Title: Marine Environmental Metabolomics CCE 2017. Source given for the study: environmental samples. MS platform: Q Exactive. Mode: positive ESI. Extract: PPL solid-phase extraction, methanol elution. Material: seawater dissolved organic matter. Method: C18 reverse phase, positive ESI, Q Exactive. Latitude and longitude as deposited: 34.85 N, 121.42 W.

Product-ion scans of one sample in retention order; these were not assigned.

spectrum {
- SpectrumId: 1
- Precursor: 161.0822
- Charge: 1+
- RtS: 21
Product m/z,Relative
79.029,10.78
80.050,3.36
92.050,8.45
93.045,57.67
94.040,3.68
95.061,17.49
96.044,25.49
107.061,3.41
108.056,5.12
110.060,3.17
111.056,8.58
119.034,4.68
119.061,18.18
120.056,90.62
121.064,25.02
134.071,19.78
136.051,4.86
161.082,100.00
}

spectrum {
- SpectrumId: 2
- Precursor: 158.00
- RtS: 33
Product m/z,Relative
78.997,5.87
97.008,44.07
102.022,5.46
106.992,35.23
107.001,4.51
125.003,100.00
130.017,8.67
}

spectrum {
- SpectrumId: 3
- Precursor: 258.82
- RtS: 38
Product m/z,Relative
80.948,22.30
82.945,21.42
140.904,3.49
151.087,4.97
156.954,3.98
163.087,3.94
170.081,5.47
184.084,53.57
185.092,13.10
199.108,4.16
208.084,4.25
211.108,5.13
212.079,15.09
213.087,31.03
214.095,3.09
223.108,18.66
241.118,4.59
244.105,100.00
}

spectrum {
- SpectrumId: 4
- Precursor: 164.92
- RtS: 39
Product m/z,Relative
91.054,0.86
95.049,0.98
119.049,0.83
119.085,1.03
120.080,0.64
123.044,1.53
147.080,0.99
164.921,100.00
}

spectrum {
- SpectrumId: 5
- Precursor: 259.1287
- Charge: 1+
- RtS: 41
Product m/z,Relative
80.948,0.99
151.087,1.13
163.087,1.16
170.081,1.42
184.084,12.83
185.092,3.24
199.108,1.16
208.085,1.00
211.108,1.03
212.079,3.51
213.087,7.28
223.108,4.52
241.117,1.02
244.105,23.77
259.129,100.00
}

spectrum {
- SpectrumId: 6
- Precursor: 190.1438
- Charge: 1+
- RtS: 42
Product m/z,Relative
88.076,4.18
98.060,3.32
99.044,2.54
103.039,6.30
113.060,3.52
116.071,3.38
116.107,3.00
125.002,3.56
130.086,4.18
131.070,75.39
132.102,7.84
158.117,4.06
190.144,100.00
}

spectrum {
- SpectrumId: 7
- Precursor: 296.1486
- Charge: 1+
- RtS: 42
Product m/z,Relative
88.039,22.64
94.065,2.27
102.055,1.77
105.070,1.73
149.096,2.12
151.075,1.85
160.076,2.54
176.107,1.95
178.086,6.08
191.107,2.38
194.118,3.89
218.118,2.46
236.128,11.19
238.107,11.45
254.138,3.11
278.139,2.52
278.174,1.54
296.148,100.00
}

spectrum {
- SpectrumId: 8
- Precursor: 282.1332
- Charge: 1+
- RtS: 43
Product m/z,Relative
105.070,1.43
126.056,1.38
149.096,11.05
151.076,8.02
160.076,3.74
176.107,1.55
178.087,13.16
191.107,6.02
194.117,10.56
222.113,3.59
222.149,1.49
224.092,12.07
236.128,27.46
240.123,6.35
246.131,4.25
264.086,1.43
264.119,1.36
282.134,100.00
}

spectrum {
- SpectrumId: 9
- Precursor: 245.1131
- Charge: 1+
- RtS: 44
Product m/z,Relative
137.071,1.66
150.079,1.00
163.087,0.89
164.920,0.83
180.982,0.97
184.084,1.37
186.100,23.07
197.092,1.51
198.993,1.11
199.108,1.75
209.092,4.69
226.891,1.39
227.103,1.63
230.090,14.56
245.113,100.00
}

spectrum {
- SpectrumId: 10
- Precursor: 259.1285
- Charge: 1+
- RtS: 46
Product m/z,Relative
105.110,0.79
137.071,0.72
151.087,1.31
163.087,1.18
170.081,1.70
184.084,12.63
185.092,3.55
199.108,0.81
208.084,1.06
211.108,1.16
212.079,3.08
213.087,7.24
214.095,0.70
223.108,3.81
241.119,0.90
244.105,22.89
259.129,100.00
}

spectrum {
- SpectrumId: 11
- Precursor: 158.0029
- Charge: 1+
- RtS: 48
Product m/z,Relative
78.997,6.08
84.960,6.46
97.008,44.97
106.992,36.87
125.003,100.00
}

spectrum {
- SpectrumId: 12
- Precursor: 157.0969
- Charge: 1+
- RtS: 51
Product m/z,Relative
97.076,23.83
102.055,1.08
114.055,4.42
116.071,32.30
157.097,100.00
}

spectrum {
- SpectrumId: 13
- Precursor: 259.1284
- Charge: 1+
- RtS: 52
Product m/z,Relative
151.087,1.10
163.087,1.08
170.081,1.19
184.084,11.62
185.092,2.83
199.107,1.02
208.084,0.78
211.108,0.96
212.079,2.96
213.087,6.65
223.108,3.97
241.118,1.07
244.105,22.44
259.129,100.00
}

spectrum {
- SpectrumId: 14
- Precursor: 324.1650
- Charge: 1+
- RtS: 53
Product m/z,Relative
87.044,11.77
88.076,5.30
98.060,13.34
112.050,4.80
112.076,5.86
116.071,21.56
118.086,6.52
130.086,40.23
146.081,9.39
160.097,11.42
178.108,7.95
190.107,6.28
242.103,4.64
260.111,5.15
274.128,27.98
292.139,100.00
306.153,6.27
324.166,43.97
}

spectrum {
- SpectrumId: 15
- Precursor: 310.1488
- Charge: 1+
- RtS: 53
Product m/z,Relative
84.045,6.16
88.076,8.16
98.060,7.71
102.055,31.67
116.071,23.30
121.028,6.20
125.060,6.82
136.076,6.06
150.055,6.58
158.081,8.02
164.070,7.46
164.092,7.70
210.076,10.46
218.103,7.14
242.101,8.49
260.113,33.72
278.123,100.00
292.136,6.68
}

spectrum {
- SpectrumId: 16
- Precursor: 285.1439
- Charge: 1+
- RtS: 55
Product m/z,Relative
83.049,0.63
84.081,0.65
111.044,1.44
138.055,0.69
152.057,1.65
178.086,1.19
195.113,1.65
197.092,13.21
224.116,4.65
225.124,6.55
226.131,4.01
239.103,9.22
239.139,5.83
252.110,8.14
253.118,1.60
267.134,1.56
270.120,14.65
285.144,100.00
}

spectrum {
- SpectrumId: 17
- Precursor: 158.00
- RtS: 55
Product m/z,Relative
78.997,6.10
97.008,44.29
106.992,37.67
125.003,100.00
}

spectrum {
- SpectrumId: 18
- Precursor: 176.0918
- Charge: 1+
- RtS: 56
Product m/z,Relative
82.065,3.56
84.044,100.00
97.008,4.53
98.060,4.43
102.055,75.34
106.992,5.28
116.071,70.31
125.002,16.19
126.091,3.01
144.066,45.46
144.102,15.14
158.003,3.12
158.081,9.55
159.065,10.13
176.092,15.50
}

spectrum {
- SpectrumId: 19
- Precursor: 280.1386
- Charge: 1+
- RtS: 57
Product m/z,Relative
84.044,7.31
84.081,6.75
86.060,5.97
104.070,10.31
110.060,9.11
126.055,11.64
128.070,14.01
134.060,16.22
144.066,6.52
146.082,12.41
152.071,13.98
168.065,6.39
170.081,12.08
194.081,6.41
212.092,19.04
230.102,43.62
248.113,100.00
262.127,8.89
}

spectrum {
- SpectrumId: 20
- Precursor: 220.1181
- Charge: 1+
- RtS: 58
Product m/z,Relative
82.065,7.06
83.049,30.91
84.045,13.10
85.028,86.67
86.060,14.84
100.075,6.71
110.060,18.01
111.044,87.50
126.055,18.70
128.071,100.00
129.055,36.62
142.086,11.06
146.081,24.89
152.071,10.14
170.081,69.97
188.092,53.71
188.128,13.11
202.107,8.75
}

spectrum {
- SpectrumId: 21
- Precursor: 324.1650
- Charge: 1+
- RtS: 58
Product m/z,Relative
84.045,6.75
87.044,11.52
88.076,4.83
98.060,10.77
112.076,4.90
116.071,23.75
128.071,6.34
130.086,47.46
146.081,34.77
160.097,4.80
164.071,5.46
190.108,6.84
224.092,5.53
242.103,6.43
256.118,6.53
274.128,30.93
292.139,100.00
306.154,6.65
}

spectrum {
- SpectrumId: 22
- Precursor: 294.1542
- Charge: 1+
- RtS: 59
Product m/z,Relative
83.049,7.95
85.028,5.94
88.076,6.93
97.028,7.23
110.060,6.13
111.044,12.16
116.071,9.75
128.071,13.71
129.055,8.32
134.081,9.02
140.071,6.50
148.097,44.75
152.071,7.26
160.097,7.60
184.097,8.03
226.108,6.57
244.118,28.47
262.129,100.00
}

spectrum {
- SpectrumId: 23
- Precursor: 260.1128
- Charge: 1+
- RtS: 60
Product m/z,Relative
94.065,4.36
122.060,6.03
125.060,3.77
136.076,6.47
152.071,24.01
154.086,11.71
160.097,9.23
164.071,4.88
180.066,3.79
182.081,12.29
186.076,5.87
200.092,9.10
210.076,4.24
212.092,5.44
214.107,34.74
224.092,12.18
242.102,5.16
260.112,100.00
}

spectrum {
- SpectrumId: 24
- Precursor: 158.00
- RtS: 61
Product m/z,Relative
78.997,6.05
97.008,43.33
106.992,37.74
125.003,100.00
}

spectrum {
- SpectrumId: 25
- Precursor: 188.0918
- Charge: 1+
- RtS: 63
Product m/z,Relative
82.065,10.93
83.049,37.60
84.045,100.00
85.029,31.54
86.060,11.36
86.097,7.48
87.044,5.89
98.060,6.54
100.076,5.55
110.060,16.97
111.044,51.12
126.055,33.74
128.071,67.38
129.055,14.27
146.081,16.69
152.071,8.12
170.081,31.54
188.092,28.15
}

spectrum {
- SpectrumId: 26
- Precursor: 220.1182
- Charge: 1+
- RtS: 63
Product m/z,Relative
82.065,8.96
83.049,37.95
84.044,31.32
85.029,37.00
86.060,11.81
98.060,8.50
110.060,29.79
111.044,68.23
112.076,13.62
126.055,50.68
128.071,83.04
129.055,18.62
146.081,25.21
152.071,19.74
156.102,11.83
170.081,100.00
188.092,60.10
188.128,17.97
}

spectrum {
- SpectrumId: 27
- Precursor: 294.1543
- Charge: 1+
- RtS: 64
Product m/z,Relative
84.081,8.84
86.060,6.37
104.071,7.51
111.044,7.46
126.055,6.85
128.071,7.51
134.060,12.54
139.039,7.77
144.066,8.66
148.097,7.68
152.070,10.50
160.097,9.75
184.097,6.29
194.081,7.94
212.092,13.98
226.107,8.87
244.118,30.59
262.128,100.00
}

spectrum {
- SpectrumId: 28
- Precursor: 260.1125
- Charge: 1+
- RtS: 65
Product m/z,Relative
94.065,3.81
122.060,4.97
124.076,3.48
136.076,6.57
150.055,3.37
152.071,22.24
154.086,11.52
160.097,9.22
164.071,4.66
182.081,13.20
186.076,6.09
200.092,7.71
210.076,4.14
212.092,5.11
214.107,33.13
224.092,10.94
242.102,3.87
260.112,100.00
}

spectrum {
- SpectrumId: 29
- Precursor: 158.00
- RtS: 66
Product m/z,Relative
78.997,5.90
97.008,43.12
106.992,35.50
125.003,100.00
}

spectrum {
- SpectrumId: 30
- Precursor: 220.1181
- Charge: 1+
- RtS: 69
Product m/z,Relative
83.049,10.98
84.044,15.21
88.076,7.71
99.044,8.03
100.076,12.83
110.060,25.71
111.044,23.84
112.076,12.16
116.071,6.96
126.055,15.32
126.092,7.54
128.071,100.00
132.102,8.20
146.081,26.34
152.071,8.89
170.081,73.97
188.092,40.99
188.128,10.70
}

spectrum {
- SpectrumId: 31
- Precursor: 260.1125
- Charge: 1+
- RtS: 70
Product m/z,Relative
94.065,3.50
122.060,5.77
130.086,3.79
136.076,5.98
152.071,18.74
154.086,11.27
160.097,9.22
164.071,4.93
180.065,3.99
182.081,13.29
186.076,5.62
200.092,5.97
210.076,4.24
212.092,4.54
214.107,31.69
224.092,10.33
242.101,3.88
260.112,100.00
}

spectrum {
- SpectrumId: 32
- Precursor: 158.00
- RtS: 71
Product m/z,Relative
78.997,6.11
97.008,42.68
106.992,36.40
125.003,100.00
}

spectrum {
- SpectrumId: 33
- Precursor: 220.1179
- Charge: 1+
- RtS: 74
Product m/z,Relative
82.065,6.37
83.049,7.31
84.045,12.52
88.076,11.60
99.044,9.76
100.076,8.83
110.060,19.47
111.044,27.17
116.071,5.96
126.055,12.81
126.091,5.38
128.071,100.00
132.102,17.74
146.081,21.14
152.071,5.30
170.081,79.88
188.092,27.56
188.128,4.95
}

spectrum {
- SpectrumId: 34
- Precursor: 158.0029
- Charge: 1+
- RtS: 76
Product m/z,Relative
78.997,6.32
97.008,42.53
106.992,35.52
125.003,100.00
}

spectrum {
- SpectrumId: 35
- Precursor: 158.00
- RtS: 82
Product m/z,Relative
78.997,6.07
97.008,44.17
106.992,37.08
125.003,100.00
}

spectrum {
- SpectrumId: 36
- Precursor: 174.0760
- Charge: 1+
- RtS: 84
Product m/z,Relative
86.060,6.34
88.076,5.24
96.044,11.38
100.039,39.60
114.055,17.33
118.050,3.70
128.071,32.79
132.066,100.00
142.050,31.05
156.066,11.52
174.076,11.08
}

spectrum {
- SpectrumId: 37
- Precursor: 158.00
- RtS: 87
Product m/z,Relative
78.997,5.28
97.008,43.46
106.992,36.69
125.003,100.00
}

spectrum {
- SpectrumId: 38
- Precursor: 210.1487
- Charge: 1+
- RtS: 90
Product m/z,Relative
85.029,8.55
87.044,4.02
91.054,4.26
119.049,6.80
151.075,100.00
192.102,4.45
195.075,4.00
210.149,93.75
}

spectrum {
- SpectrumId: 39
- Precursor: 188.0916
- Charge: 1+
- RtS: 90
Product m/z,Relative
83.049,6.39
84.044,14.81
86.060,14.90
96.044,13.48
98.060,3.62
110.060,4.30
111.044,13.54
114.055,37.55
126.055,8.22
128.071,100.00
129.055,5.73
146.081,70.51
156.066,33.89
170.081,9.26
188.092,13.64
}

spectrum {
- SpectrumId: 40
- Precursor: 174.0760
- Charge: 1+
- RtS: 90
Product m/z,Relative
82.029,3.36
86.060,8.92
88.076,5.79
96.044,11.51
100.039,35.40
114.055,17.04
128.071,48.14
132.066,100.00
142.050,29.37
156.065,15.38
174.077,11.93
}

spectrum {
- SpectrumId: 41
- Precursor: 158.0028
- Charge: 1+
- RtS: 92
Product m/z,Relative
78.997,6.53
97.008,43.70
98.060,3.84
106.992,36.52
125.003,100.00
}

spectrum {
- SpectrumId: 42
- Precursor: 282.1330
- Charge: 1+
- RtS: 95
Product m/z,Relative
105.070,1.72
107.086,2.18
149.096,7.22
151.076,10.10
160.075,2.17
176.107,3.75
178.086,13.11
191.107,5.10
194.117,10.99
218.117,3.08
222.112,3.16
224.092,13.77
236.128,27.39
240.123,4.61
246.131,4.19
264.123,6.06
264.144,1.85
282.134,100.00
}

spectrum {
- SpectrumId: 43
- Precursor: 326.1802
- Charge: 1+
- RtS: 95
Product m/z,Relative
127.038,19.35
130.914,17.23
154.050,19.11
169.050,19.55
171.066,29.14
194.103,36.97
199.060,35.60
266.140,19.30
280.082,22.61
290.102,30.77
291.099,32.08
303.032,19.28
308.077,23.37
308.115,100.00
308.154,23.86
309.107,85.81
309.140,22.78
}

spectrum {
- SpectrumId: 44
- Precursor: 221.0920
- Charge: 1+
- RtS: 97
Product m/z,Relative
130.065,18.75
132.044,7.79
157.077,7.98
158.060,33.72
175.087,100.00
203.082,14.79
203.120,4.11
204.066,3.09
221.093,47.97
}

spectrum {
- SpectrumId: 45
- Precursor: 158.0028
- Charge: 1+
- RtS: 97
Product m/z,Relative
78.997,6.27
97.008,43.36
98.060,3.30
106.992,36.30
125.003,100.00
}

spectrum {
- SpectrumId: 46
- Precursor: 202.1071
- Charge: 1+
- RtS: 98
Product m/z,Relative
75.044,67.68
83.049,13.72
84.044,100.00
85.028,18.03
97.065,10.53
98.060,17.54
99.044,32.40
110.060,15.55
111.044,13.44
124.076,12.41
125.060,17.30
126.055,33.47
128.071,11.60
140.071,12.94
142.086,31.67
152.071,11.22
166.050,11.93
202.107,45.41
}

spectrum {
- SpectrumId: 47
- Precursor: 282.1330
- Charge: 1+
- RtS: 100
Product m/z,Relative
84.081,2.53
105.070,2.22
107.086,2.53
149.096,8.00
151.075,10.17
160.076,3.36
176.108,2.64
178.086,16.20
191.106,5.92
194.117,10.97
218.118,3.06
222.113,3.63
224.092,12.37
236.128,29.71
240.123,5.97
246.132,3.89
264.123,3.45
282.134,100.00
}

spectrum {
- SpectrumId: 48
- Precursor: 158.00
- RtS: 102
Product m/z,Relative
78.997,6.81
97.008,43.99
106.992,37.65
125.003,100.00
}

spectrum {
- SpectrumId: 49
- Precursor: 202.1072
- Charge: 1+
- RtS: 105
Product m/z,Relative
75.044,58.64
83.049,31.69
84.044,100.00
85.028,23.18
98.060,26.27
99.044,59.23
100.076,17.25
110.060,29.20
111.044,38.87
125.060,24.11
126.055,49.66
128.071,30.18
140.071,36.38
142.086,47.12
143.070,15.09
166.050,19.52
170.082,14.72
202.108,60.06
}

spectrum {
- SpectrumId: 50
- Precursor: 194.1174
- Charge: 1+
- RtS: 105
Product m/z,Relative
107.049,1.31
120.081,0.94
121.089,4.68
135.044,21.25
141.970,0.76
142.978,0.99
147.117,1.27
148.112,0.75
149.060,0.65
162.092,1.01
166.086,1.46
170.973,1.28
176.071,0.74
176.106,1.42
177.103,1.65
194.117,100.00
}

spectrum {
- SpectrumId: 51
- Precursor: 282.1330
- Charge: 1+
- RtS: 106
Product m/z,Relative
105.070,2.64
107.086,2.53
111.081,2.16
149.096,8.38
151.075,9.39
160.075,3.48
176.107,2.85
178.086,12.70
191.106,6.28
194.117,9.61
218.118,2.55
222.112,3.20
224.092,12.82
236.128,28.86
240.123,5.97
246.131,2.97
264.123,2.19
282.134,100.00
}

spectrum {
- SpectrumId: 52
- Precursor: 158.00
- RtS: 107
Product m/z,Relative
78.997,5.76
97.008,44.82
106.992,35.03
125.003,100.00
}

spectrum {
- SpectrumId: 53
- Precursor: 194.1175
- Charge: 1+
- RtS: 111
Product m/z,Relative
86.097,1.33
107.049,2.35
121.089,1.87
135.044,28.71
141.970,0.91
142.978,1.29
147.117,3.76
162.055,1.24
162.091,1.21
166.086,2.16
170.973,2.23
176.071,0.97
176.107,3.75
177.090,1.13
177.103,1.52
194.118,100.00
}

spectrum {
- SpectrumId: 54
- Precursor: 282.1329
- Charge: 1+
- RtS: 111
Product m/z,Relative
105.070,2.30
107.086,2.22
111.080,1.65
132.081,2.46
149.096,8.37
151.075,8.06
160.075,3.70
176.107,1.91
178.086,14.92
191.106,6.01
194.118,11.67
218.118,2.89
222.113,3.10
224.092,14.00
236.128,28.22
240.123,5.99
264.120,2.54
282.133,100.00
}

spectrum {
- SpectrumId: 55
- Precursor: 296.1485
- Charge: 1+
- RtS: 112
Product m/z,Relative
88.039,25.66
94.065,2.86
97.028,2.45
132.081,2.31
149.096,2.94
151.076,3.29
160.076,2.49
176.107,2.26
178.086,7.20
187.060,2.75
191.106,3.05
194.118,4.41
218.118,2.29
236.128,11.54
238.107,14.05
254.139,2.98
278.139,2.01
296.149,100.00
}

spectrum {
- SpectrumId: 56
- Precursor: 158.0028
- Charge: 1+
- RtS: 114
Product m/z,Relative
78.997,5.99
97.008,42.29
106.992,35.03
125.003,100.00
}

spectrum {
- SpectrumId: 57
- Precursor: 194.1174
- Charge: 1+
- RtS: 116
Product m/z,Relative
86.097,1.35
107.049,1.70
121.089,1.65
135.044,33.28
142.978,1.36
147.117,6.99
148.112,1.44
162.055,1.33
162.091,1.23
166.086,3.38
170.973,2.31
176.071,1.51
176.107,5.08
177.103,1.38
194.118,100.00
}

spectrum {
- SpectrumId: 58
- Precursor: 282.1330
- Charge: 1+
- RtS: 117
Product m/z,Relative
105.070,2.23
107.085,2.15
132.081,2.25
149.096,9.17
151.075,10.76
160.076,3.20
176.107,2.24
178.086,14.39
191.107,6.52
194.118,11.79
206.081,1.94
218.118,2.75
222.112,3.30
224.092,15.61
236.128,29.32
240.123,6.19
264.119,1.95
282.133,100.00
}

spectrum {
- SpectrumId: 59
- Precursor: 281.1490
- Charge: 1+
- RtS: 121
Product m/z,Relative
119.049,0.87
124.075,1.01
136.076,12.03
162.041,1.38
207.113,1.03
221.092,1.46
221.129,1.24
235.107,1.41
235.144,1.00
236.091,1.10
237.123,0.86
245.128,26.61
249.087,1.04
263.103,2.56
263.139,22.90
264.087,1.39
264.122,1.95
281.149,100.00
}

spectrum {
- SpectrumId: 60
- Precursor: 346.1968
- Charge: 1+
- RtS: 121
Product m/z,Relative
86.096,20.96
95.049,7.40
112.076,8.35
136.076,8.46
138.055,6.75
154.086,8.09
172.097,8.90
178.087,14.27
179.070,7.43
185.165,21.53
196.097,7.29
212.139,16.03
213.160,9.32
238.107,12.55
287.160,18.07
288.144,15.67
314.170,14.94
346.199,100.00
}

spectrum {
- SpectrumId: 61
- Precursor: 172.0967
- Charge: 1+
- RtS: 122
Product m/z,Relative
83.049,5.00
84.081,3.25
85.065,11.15
87.044,2.51
95.049,8.28
96.044,73.49
98.060,7.65
107.950,3.81
110.060,11.05
112.076,16.71
113.060,61.28
125.961,6.66
130.086,6.50
130.966,9.92
131.070,4.23
148.977,24.51
154.086,30.00
172.097,100.00
}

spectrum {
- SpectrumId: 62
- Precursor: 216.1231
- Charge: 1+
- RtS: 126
Product m/z,Relative
83.049,5.99
84.081,5.57
86.096,7.37
98.060,39.99
112.076,5.43
113.060,17.99
124.076,12.41
125.060,12.55
140.071,29.27
142.086,12.88
154.123,8.34
156.102,19.25
166.086,10.03
170.081,8.91
172.096,6.46
184.097,11.96
198.076,13.85
216.124,100.00
}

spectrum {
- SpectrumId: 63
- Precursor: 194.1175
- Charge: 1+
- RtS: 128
Product m/z,Relative
84.081,1.47
86.096,3.31
107.049,2.87
120.081,1.21
121.089,1.25
124.051,1.64
134.096,1.28
135.044,36.35
142.978,1.49
148.076,1.82
148.112,3.99
149.059,1.13
162.091,3.59
166.087,1.92
170.973,1.71
176.071,1.57
176.107,10.68
194.118,100.00
}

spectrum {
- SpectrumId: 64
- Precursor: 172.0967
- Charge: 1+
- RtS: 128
Product m/z,Relative
83.049,2.65
85.065,12.31
89.940,2.29
95.049,7.34
96.044,71.04
98.060,8.75
107.950,3.35
110.060,8.39
112.076,14.89
113.060,58.54
125.961,5.84
130.086,3.49
130.966,7.60
131.070,3.74
140.107,2.98
148.977,15.66
154.086,29.39
172.097,100.00
}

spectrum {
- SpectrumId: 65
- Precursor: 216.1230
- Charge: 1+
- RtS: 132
Product m/z,Relative
84.081,7.18
86.096,11.88
96.081,7.14
97.065,8.03
98.060,100.00
112.076,8.77
113.060,39.09
114.092,9.34
124.076,20.73
125.060,29.86
140.071,64.50
142.086,24.60
156.102,36.06
157.087,7.10
166.086,20.09
172.097,15.03
173.107,10.97
184.097,43.31
}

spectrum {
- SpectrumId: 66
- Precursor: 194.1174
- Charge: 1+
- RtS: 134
Product m/z,Relative
84.081,2.36
86.097,5.44
107.049,3.31
124.050,7.46
134.059,1.60
134.096,1.91
135.044,39.82
142.061,1.63
142.978,1.51
144.102,1.81
148.075,1.63
148.112,3.79
162.091,4.68
166.086,2.80
170.972,1.90
176.071,2.36
176.107,12.23
194.117,100.00
}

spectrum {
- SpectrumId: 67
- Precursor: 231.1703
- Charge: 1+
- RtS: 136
Product m/z,Relative
86.097,100.00
118.086,3.12
132.102,6.83
185.165,5.19
231.171,7.68
}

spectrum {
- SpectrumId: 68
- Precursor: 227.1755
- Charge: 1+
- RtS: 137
Product m/z,Relative
79.055,1.69
84.081,0.87
86.096,1.24
93.070,0.72
96.081,19.34
97.065,0.93
107.086,0.66
113.107,2.98
114.091,14.32
115.075,0.88
119.086,0.70
136.076,0.80
163.075,0.84
181.086,0.92
195.113,0.87
209.080,0.75
209.165,21.24
227.176,100.00
}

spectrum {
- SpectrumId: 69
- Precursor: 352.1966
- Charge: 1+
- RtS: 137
Product m/z,Relative
85.028,17.11
86.097,9.82
88.076,33.25
97.065,9.15
98.060,13.99
112.076,14.39
120.081,32.45
136.076,8.70
142.086,11.55
143.071,9.48
144.102,19.47
160.097,100.00
174.113,51.46
186.112,10.76
320.170,53.22
334.090,10.42
334.134,18.21
335.121,8.66
}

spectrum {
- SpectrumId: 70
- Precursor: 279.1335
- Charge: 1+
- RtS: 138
Product m/z,Relative
124.076,2.60
127.039,2.11
149.024,2.25
170.081,1.66
173.096,1.84
202.108,1.76
216.103,1.88
219.116,3.07
229.098,2.77
233.132,3.49
234.113,1.71
235.145,2.41
247.108,4.82
261.087,2.97
261.123,18.01
262.107,2.57
262.145,2.85
279.135,100.00
}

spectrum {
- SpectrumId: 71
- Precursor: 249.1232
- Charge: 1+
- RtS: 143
Product m/z,Relative
186.128,3.18
188.145,2.96
203.119,5.93
205.133,3.75
214.123,6.81
217.097,3.68
231.042,4.54
231.082,2.99
231.113,14.39
231.149,95.46
249.124,100.00
}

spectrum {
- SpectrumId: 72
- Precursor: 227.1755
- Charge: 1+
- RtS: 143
Product m/z,Relative
79.054,1.99
86.096,3.27
93.070,1.81
96.081,16.56
113.107,2.91
114.091,13.94
121.065,1.95
124.076,1.71
136.075,1.78
138.091,1.86
149.060,1.71
163.075,1.82
167.070,1.77
178.097,2.10
181.085,1.84
209.165,23.32
210.112,1.70
227.176,100.00
}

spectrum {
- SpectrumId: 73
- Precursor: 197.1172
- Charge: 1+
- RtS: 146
Product m/z,Relative
93.070,6.67
95.049,100.00
97.065,4.62
99.044,5.67
107.086,4.40
109.101,9.72
112.076,4.86
119.086,10.44
120.081,10.19
133.101,25.29
137.096,12.26
139.076,6.42
141.055,99.95
151.112,4.77
161.096,4.40
169.050,6.21
179.106,23.03
197.116,7.10
}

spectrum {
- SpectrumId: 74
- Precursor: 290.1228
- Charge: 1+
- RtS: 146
Product m/z,Relative
84.045,3.93
96.044,5.90
98.060,6.38
126.055,15.69
138.055,100.00
144.066,21.12
168.066,15.75
173.129,4.64
186.076,10.66
}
